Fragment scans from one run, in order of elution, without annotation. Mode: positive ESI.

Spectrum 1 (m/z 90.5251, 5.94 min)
{"peaks": [[88.4347, 1000]]}

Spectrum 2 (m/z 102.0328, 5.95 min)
{"peaks": [[79.0197, 746], [88.0015, 558], [88.0215, 1000], [91.1113, 131], [97.0294, 787], [100.0355, 623]]}

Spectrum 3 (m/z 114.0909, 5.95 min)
{"peaks": [[93.2337, 18], [114.0910, 1000]]}

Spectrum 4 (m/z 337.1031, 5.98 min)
{"peaks": [[87.0456, 535], [126.0277, 457], [152.9779, 310], [177.0198, 491], [181.1915, 371], [234.1250, 543], [247.1252, 259], [250.2194, 509], [261.0385, 405], [277.2129, 578], [293.8633, 267], [321.3135, 379], [337.1051, 1000]]}

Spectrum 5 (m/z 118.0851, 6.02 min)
{"peaks": [[88.5394, 186], [99.9480, 179], [105.9156, 248], [108.6646, 148], [110.5398, 114], [118.0872, 1000]]}

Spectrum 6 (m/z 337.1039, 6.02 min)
{"peaks": [[106.9082, 193], [151.0928, 453], [183.1744, 333], [250.8518, 213], [255.0951, 400], [257.1950, 233], [286.2217, 273], [294.6987, 613], [295.1630, 187], [295.6926, 373], [297.0890, 300], [297.1986, 874], [298.2174, 380], [300.2809, 413], [312.1465, 280], [335.2159, 440], [337.1047, 1000]]}

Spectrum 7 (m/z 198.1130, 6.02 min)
{"peaks": [[95.0856, 333], [98.9745, 284], [123.1187, 617], [131.0003, 702], [149.0131, 560], [153.0934, 206], [153.9580, 326], [165.1587, 71], [167.0219, 298], [171.1158, 532], [173.9753, 284], [175.0994, 617], [183.2201, 440], [184.1029, 1000], [184.1767, 298], [190.0397, 340]]}

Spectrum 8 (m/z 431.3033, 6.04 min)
{"peaks": [[91.0544, 419], [97.9881, 436], [121.0999, 419], [157.0831, 1000], [163.0755, 419], [210.9503, 677], [240.1342, 323], [266.0277, 436], [294.1836, 460], [327.1446, 476], [327.2165, 363], [333.1118, 403], [339.1914, 331], [344.2112, 395], [367.0320, 444], [374.8967, 331], [385.1665, 597], [392.1269, 323]]}

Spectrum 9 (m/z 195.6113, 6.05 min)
{"peaks": [[89.0565, 972], [140.9518, 1000], [154.9661, 789], [169.0211, 549], [172.9698, 507], [179.0916, 690], [184.1012, 578], [187.0286, 732], [190.9806, 774]]}

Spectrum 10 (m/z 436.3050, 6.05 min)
{"peaks": [[81.9385, 313], [149.0559, 560], [150.0585, 319], [174.0645, 380], [176.9721, 374], [185.0140, 380], [207.1074, 367], [227.1972, 1000], [228.2022, 554], [236.1277, 265], [280.9557, 283], [314.2892, 289], [315.2733, 277], [328.9810, 355], [371.2718, 367], [395.1719, 392], [399.2013, 404], [436.3028, 819]]}

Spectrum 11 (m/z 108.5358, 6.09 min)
{"peaks": [[86.0044, 1000], [87.0029, 867], [96.0087, 933], [98.1279, 453]]}

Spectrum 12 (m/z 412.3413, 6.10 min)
{"peaks": [[88.0730, 46], [97.9861, 46], [109.0982, 45], [114.0906, 56], [132.0998, 214], [150.1217, 42], [201.0442, 46], [246.1229, 44], [255.1046, 48], [307.2688, 46], [308.2582, 90], [309.1751, 55], [310.7606, 42], [331.2214, 50], [365.2213, 46], [368.1220, 46], [384.8933, 55], [412.3404, 1000]]}

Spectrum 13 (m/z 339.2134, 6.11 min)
{"peaks": [[116.9960, 125], [141.0509, 97], [142.9365, 75], [165.0437, 144], [189.0240, 108], [222.1835, 175], [236.9379, 75], [258.0885, 64], [275.1479, 161], [281.2023, 158], [296.0516, 125], [297.0909, 283], [304.2104, 92], [314.1306, 103], [321.7910, 97], [322.2333, 103], [337.0966, 75], [339.2158, 1000]]}

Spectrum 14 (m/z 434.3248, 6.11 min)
{"peaks": [[151.9149, 160], [247.1688, 152], [253.1745, 239], [256.0453, 120], [261.1315, 131], [297.8398, 152], [301.2116, 131], [307.1405, 102], [320.2202, 163], [327.1445, 85], [338.1852, 160], [343.0834, 146], [393.2772, 128], [411.1753, 149], [419.1781, 172], [427.2964, 140], [432.2709, 117], [434.3201, 1000]]}

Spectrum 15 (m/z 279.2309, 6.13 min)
{"peaks": [[95.0856, 436], [109.1028, 423], [121.1021, 436], [123.1175, 551], [124.1311, 404], [137.1308, 340], [140.9966, 359], [141.9993, 327], [155.0923, 423], [159.1165, 340], [163.1440, 429], [173.1334, 372], [194.9851, 340], [205.1010, 372], [236.0605, 391], [252.1318, 308], [275.1512, 333], [279.2349, 1000]]}

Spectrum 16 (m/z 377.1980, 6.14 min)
{"peaks": [[103.0504, 254], [129.0518, 286], [164.0874, 249], [173.1189, 286], [194.8741, 308], [229.1026, 308], [250.0873, 270], [251.0912, 292], [255.2095, 324], [262.1960, 281], [289.0506, 319], [297.2406, 1000], [297.2776, 535], [298.2484, 438], [317.2071, 308], [329.2479, 319], [335.1686, 324], [342.2592, 249]]}

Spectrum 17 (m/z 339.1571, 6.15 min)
{"peaks": [[138.0915, 127], [142.9374, 214], [151.1464, 122], [161.1087, 151], [168.0428, 101], [180.0691, 122], [187.1100, 127], [193.0659, 85], [211.0974, 132], [241.1363, 106], [254.2890, 74], [335.7727, 114], [337.1074, 114], [337.1152, 108], [337.1298, 130], [339.1585, 1000]]}

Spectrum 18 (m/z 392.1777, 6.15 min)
{"peaks": [[114.0855, 278], [136.9163, 263], [138.9221, 322], [154.9310, 444], [172.9424, 434], [174.9809, 229], [194.8850, 254], [208.9624, 444], [287.1809, 259], [331.2129, 219], [333.1425, 273], [351.1514, 576], [353.0040, 219], [369.0493, 244], [369.1600, 1000], [371.1527, 229], [376.1908, 249], [387.1608, 229]]}

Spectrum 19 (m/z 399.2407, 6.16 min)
{"peaks": [[102.0779, 249], [124.9963, 201], [132.1003, 242], [133.0846, 134], [134.0887, 223], [150.1143, 186], [151.0965, 680], [163.0728, 171], [192.8753, 130], [281.1921, 149], [293.2123, 115], [317.9969, 164], [319.2858, 1000], [320.2856, 208], [337.2935, 182], [369.1486, 175], [384.2109, 212], [387.1703, 152]]}

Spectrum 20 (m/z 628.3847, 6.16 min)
{"peaks": [[120.9568, 313], [138.9690, 89], [190.9631, 84], [196.1358, 56], [197.2232, 70], [265.7584, 103], [313.2201, 93], [316.8670, 67], [317.1756, 1000], [317.2215, 74], [318.1766, 89], [319.1747, 85], [358.2188, 61], [369.1524, 93], [411.1737, 74], [413.1595, 49], [484.3293, 74], [495.2669, 65]]}

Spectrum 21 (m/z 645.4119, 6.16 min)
{"peaks": [[89.0527, 232], [120.9558, 568], [174.9783, 286], [190.9512, 245], [253.0890, 223], [288.1452, 236], [314.2057, 268], [317.1765, 1000], [317.2245, 268], [318.1785, 446], [319.1725, 504], [333.1550, 232], [339.1701, 386], [351.1520, 291], [353.2618, 300], [369.1666, 264], [387.1767, 223], [449.1263, 309]]}

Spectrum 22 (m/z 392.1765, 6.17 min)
{"peaks": [[113.1318, 200], [114.0938, 148], [136.9227, 203], [149.0225, 188], [154.9339, 161], [174.9754, 286], [179.9816, 170], [190.9472, 207], [246.9496, 136], [327.1726, 188], [334.1386, 185], [349.1297, 240], [353.1359, 203], [363.7669, 200], [369.1621, 1000], [371.1564, 227], [371.2250, 148], [387.1710, 395]]}

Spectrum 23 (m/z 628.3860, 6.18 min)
{"peaks": [[111.8750, 141], [120.9560, 517], [154.9336, 108], [190.9472, 129], [237.2190, 165], [277.0699, 151], [298.1653, 122], [313.2180, 160], [314.2110, 156], [317.1752, 1000], [317.2188, 124], [318.1797, 196], [319.1808, 261], [320.1643, 165], [335.1807, 218], [358.2032, 156], [366.0949, 136], [369.1710, 139]]}

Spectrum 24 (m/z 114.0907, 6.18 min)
{"peaks": [[113.0620, 128], [113.9643, 69], [114.0898, 1000], [114.1119, 163]]}

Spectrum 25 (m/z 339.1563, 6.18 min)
{"peaks": [[85.0647, 200], [142.9386, 307], [183.9201, 273], [199.8701, 40], [219.0973, 280], [293.8182, 107], [339.1537, 1000]]}

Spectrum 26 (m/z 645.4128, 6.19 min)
{"peaks": [[120.9549, 191], [136.9234, 133], [138.9641, 130], [274.8605, 133], [274.8901, 128], [278.1331, 126], [288.9283, 140], [313.2251, 145], [315.2232, 135], [317.1753, 1000], [317.2595, 138], [318.2198, 138], [319.1657, 226], [333.1908, 163], [368.1785, 149], [368.9265, 130], [405.1789, 130], [611.4078, 126]]}

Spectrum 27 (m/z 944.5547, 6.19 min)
{"peaks": [[113.1424, 116], [256.8701, 87], [292.8886, 84], [318.1816, 128], [339.1562, 1000], [339.2247, 125], [340.1592, 297], [357.1702, 98], [372.2062, 102], [437.1528, 105], [471.1040, 84], [633.3381, 173], [634.3539, 155], [635.3310, 84], [649.3060, 212], [650.3065, 104], [650.3635, 149], [651.3504, 120]]}

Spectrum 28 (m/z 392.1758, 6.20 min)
{"peaks": [[97.9013, 243], [136.9227, 303], [149.0249, 323], [151.0925, 243], [154.9289, 247], [172.9441, 203], [190.9445, 191], [271.1982, 219], [287.1906, 199], [288.9722, 199], [307.2131, 235], [351.1514, 363], [353.1717, 263], [365.0344, 203], [369.1613, 1000], [387.1725, 366], [388.1772, 207], [389.1750, 191]]}

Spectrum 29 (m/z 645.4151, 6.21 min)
{"peaks": [[120.9555, 155], [172.9445, 125], [174.9780, 147], [190.9569, 111], [256.8662, 113], [288.9225, 139], [290.9356, 101], [317.1750, 1000], [317.2277, 139], [318.1751, 113], [319.1805, 253], [334.1386, 101], [335.1978, 177], [351.3285, 121], [370.1533, 101], [387.1745, 103], [396.2349, 101], [567.3751, 111]]}

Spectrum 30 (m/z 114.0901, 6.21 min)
{"peaks": [[99.7889, 98], [111.4234, 126], [114.0906, 1000]]}

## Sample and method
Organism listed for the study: Homo sapiens
Mass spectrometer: maXis
Run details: method: UPLC-Q-TOF maXis positive mode; material: personal beauty product
Data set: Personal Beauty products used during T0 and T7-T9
